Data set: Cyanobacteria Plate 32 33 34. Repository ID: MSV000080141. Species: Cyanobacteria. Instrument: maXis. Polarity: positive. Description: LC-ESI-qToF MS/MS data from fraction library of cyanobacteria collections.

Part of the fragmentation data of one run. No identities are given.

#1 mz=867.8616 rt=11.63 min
|| mass/charge || intensity ||
|| 867.865 || 70 ||
|| 724.491 || 44 ||
|| 723.487 || 46 ||
|| 680.462 || 46 ||
|| 679.457 || 53 ||
|| 621.415 || 49 ||
|| 607.403 || 43 ||
|| 594.278 || 186 ||
|| 593.277 || 999 ||
|| 592.270 || 276 ||
|| 591.394 || 47 ||
|| 563.377 || 80 ||
|| 547.352 || 41 ||
|| 534.261 || 44 ||
|| 533.255 || 286 ||
|| 505.336 || 51 ||
|| 447.292 || 76 ||
|| 313.198 || 47 ||
|| 233.173 || 55 ||
|| 175.134 || 87 ||
|| 173.119 || 41 ||
|| 117.090 || 54 ||

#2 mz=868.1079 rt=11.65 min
|| mass/charge || intensity ||
|| 868.110 || 52 ||
|| 853.586 || 34 ||
|| 825.552 || 39 ||
|| 781.520 || 33 ||
|| 724.487 || 31 ||
|| 723.482 || 57 ||
|| 709.462 || 34 ||
|| 679.456 || 32 ||
|| 665.439 || 72 ||
|| 621.421 || 71 ||
|| 607.405 || 36 ||
|| 594.277 || 206 ||
|| 593.273 || 999 ||
|| 592.265 || 409 ||
|| 563.374 || 53 ||
|| 534.259 || 71 ||
|| 533.254 || 243 ||
|| 431.272 || 33 ||
|| 417.256 || 32 ||
|| 233.175 || 33 ||
|| 117.090 || 33 ||
|| 115.075 || 41 ||

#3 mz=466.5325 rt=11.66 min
|| mass/charge || intensity ||
|| 466.532 || 999 ||
|| 464.210 || 82 ||

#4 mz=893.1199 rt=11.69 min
|| mass/charge || intensity ||
|| 889.568 || 97 ||
|| 888.566 || 177 ||
|| 883.596 || 86 ||
|| 709.458 || 102 ||
|| 621.420 || 111 ||
|| 611.279 || 84 ||
|| 607.396 || 94 ||
|| 593.378 || 78 ||
|| 591.387 || 78 ||
|| 569.372 || 116 ||
|| 563.370 || 97 ||
|| 549.367 || 105 ||
|| 541.246 || 100 ||
|| 540.241 || 339 ||
|| 539.241 || 999 ||
|| 505.335 || 83 ||
|| 491.319 || 130 ||
|| 447.293 || 91 ||
|| 389.247 || 101 ||
|| 219.160 || 104 ||
|| 175.132 || 88 ||
|| 117.091 || 125 ||

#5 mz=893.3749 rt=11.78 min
|| mass/charge || intensity ||
|| 889.687 || 88 ||
|| 889.566 || 98 ||
|| 883.596 || 96 ||
|| 839.576 || 135 ||
|| 767.514 || 133 ||
|| 679.459 || 119 ||
|| 665.439 || 154 ||
|| 663.436 || 90 ||
|| 651.428 || 118 ||
|| 621.413 || 122 ||
|| 616.261 || 197 ||
|| 615.258 || 398 ||
|| 611.283 || 108 ||
|| 569.876 || 92 ||
|| 541.245 || 118 ||
|| 540.242 || 325 ||
|| 539.241 || 999 ||
|| 491.319 || 87 ||
|| 375.234 || 89 ||
|| 175.134 || 90 ||
|| 161.115 || 120 ||
|| 117.090 || 131 ||

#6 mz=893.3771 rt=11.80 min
|| mass/charge || intensity ||
|| 893.378 || 94 ||
|| 889.576 || 181 ||
|| 839.576 || 121 ||
|| 723.487 || 135 ||
|| 709.469 || 101 ||
|| 616.258 || 172 ||
|| 615.258 || 400 ||
|| 610.267 || 114 ||
|| 607.397 || 197 ||
|| 598.400 || 133 ||
|| 592.260 || 158 ||
|| 591.391 || 131 ||
|| 563.370 || 117 ||
|| 549.363 || 94 ||
|| 540.244 || 353 ||
|| 539.243 || 999 ||
|| 491.321 || 94 ||
|| 447.297 || 108 ||
|| 233.177 || 182 ||
|| 175.131 || 172 ||
|| 173.119 || 98 ||
|| 117.091 || 177 ||

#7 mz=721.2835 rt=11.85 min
|| mass/charge || intensity ||
|| 703.155 || 57 ||
|| 665.455 || 84 ||
|| 651.413 || 58 ||
|| 635.520 || 178 ||
|| 620.935 || 57 ||
|| 619.412 || 63 ||
|| 607.408 || 65 ||
|| 591.395 || 67 ||
|| 540.359 || 61 ||
|| 518.343 || 66 ||
|| 491.323 || 98 ||
|| 484.390 || 72 ||
|| 483.388 || 434 ||
|| 482.385 || 999 ||
|| 475.306 || 60 ||
|| 453.785 || 96 ||
|| 389.250 || 57 ||
|| 243.818 || 84 ||
|| 236.148 || 72 ||
|| 222.126 || 57 ||
|| 162.113 || 99 ||
|| 144.102 || 77 ||

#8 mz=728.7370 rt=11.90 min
|| mass/charge || intensity ||
|| 728.729 || 85 ||
|| 724.502 || 72 ||
|| 723.477 || 84 ||
|| 710.464 || 80 ||
|| 687.442 || 179 ||
|| 686.438 || 387 ||
|| 685.957 || 69 ||
|| 685.435 || 999 ||
|| 678.471 || 76 ||
|| 656.472 || 85 ||
|| 645.510 || 71 ||
|| 605.383 || 68 ||
|| 570.380 || 77 ||
|| 563.380 || 125 ||
|| 519.351 || 69 ||
|| 460.304 || 85 ||
|| 430.276 || 91 ||
|| 402.265 || 115 ||
|| 375.232 || 113 ||
|| 339.893 || 94 ||
|| 208.134 || 86 ||
|| 175.129 || 131 ||

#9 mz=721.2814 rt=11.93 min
|| mass/charge || intensity ||
|| 685.423 || 55 ||
|| 678.453 || 61 ||
|| 627.438 || 55 ||
|| 622.423 || 53 ||
|| 621.424 || 81 ||
|| 607.417 || 49 ||
|| 593.397 || 51 ||
|| 563.378 || 77 ||
|| 518.343 || 57 ||
|| 505.338 || 55 ||
|| 504.327 || 50 ||
|| 484.394 || 143 ||
|| 483.386 || 506 ||
|| 482.384 || 999 ||
|| 460.306 || 61 ||
|| 453.789 || 57 ||
|| 439.776 || 57 ||
|| 431.275 || 70 ||
|| 273.216 || 57 ||
|| 230.152 || 64 ||
|| 144.101 || 47 ||
|| 117.090 || 76 ||

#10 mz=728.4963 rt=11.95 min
|| mass/charge || intensity ||
|| 723.488 || 89 ||
|| 687.442 || 140 ||
|| 686.439 || 415 ||
|| 685.439 || 999 ||
|| 645.501 || 85 ||
|| 626.414 || 126 ||
|| 621.420 || 102 ||
|| 608.406 || 93 ||
|| 591.406 || 94 ||
|| 562.364 || 84 ||
|| 561.367 || 118 ||
|| 511.337 || 97 ||
|| 477.309 || 92 ||
|| 453.300 || 85 ||
|| 447.300 || 92 ||
|| 402.253 || 85 ||
|| 233.176 || 82 ||
|| 231.162 || 86 ||
|| 175.134 || 124 ||
|| 124.087 || 89 ||
|| 117.092 || 92 ||
|| 115.077 || 121 ||

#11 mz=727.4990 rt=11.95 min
|| mass/charge || intensity ||
|| 725.519 || 79 ||
|| 723.493 || 116 ||
|| 687.440 || 151 ||
|| 686.439 || 351 ||
|| 685.439 || 999 ||
|| 680.467 || 70 ||
|| 679.448 || 89 ||
|| 665.440 || 120 ||
|| 634.428 || 71 ||
|| 607.410 || 142 ||
|| 564.384 || 85 ||
|| 563.381 || 94 ||
|| 561.361 || 112 ||
|| 533.346 || 93 ||
|| 511.332 || 109 ||
|| 491.317 || 78 ||
|| 489.326 || 67 ||
|| 488.332 || 102 ||
|| 482.309 || 84 ||
|| 460.804 || 67 ||
|| 447.296 || 93 ||
|| 113.058 || 74 ||

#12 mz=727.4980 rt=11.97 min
|| mass/charge || intensity ||
|| 688.445 || 100 ||
|| 687.447 || 116 ||
|| 686.439 || 443 ||
|| 685.435 || 999 ||
|| 679.457 || 88 ||
|| 621.410 || 145 ||
|| 607.395 || 118 ||
|| 593.382 || 98 ||
|| 591.383 || 128 ||
|| 563.374 || 123 ||
|| 549.360 || 84 ||
|| 547.360 || 79 ||
|| 540.348 || 119 ||
|| 511.840 || 82 ||
|| 505.333 || 203 ||
|| 497.322 || 90 ||
|| 483.310 || 80 ||
|| 482.310 || 88 ||
|| 447.283 || 145 ||
|| 389.253 || 108 ||
|| 375.240 || 77 ||
|| 233.175 || 79 ||
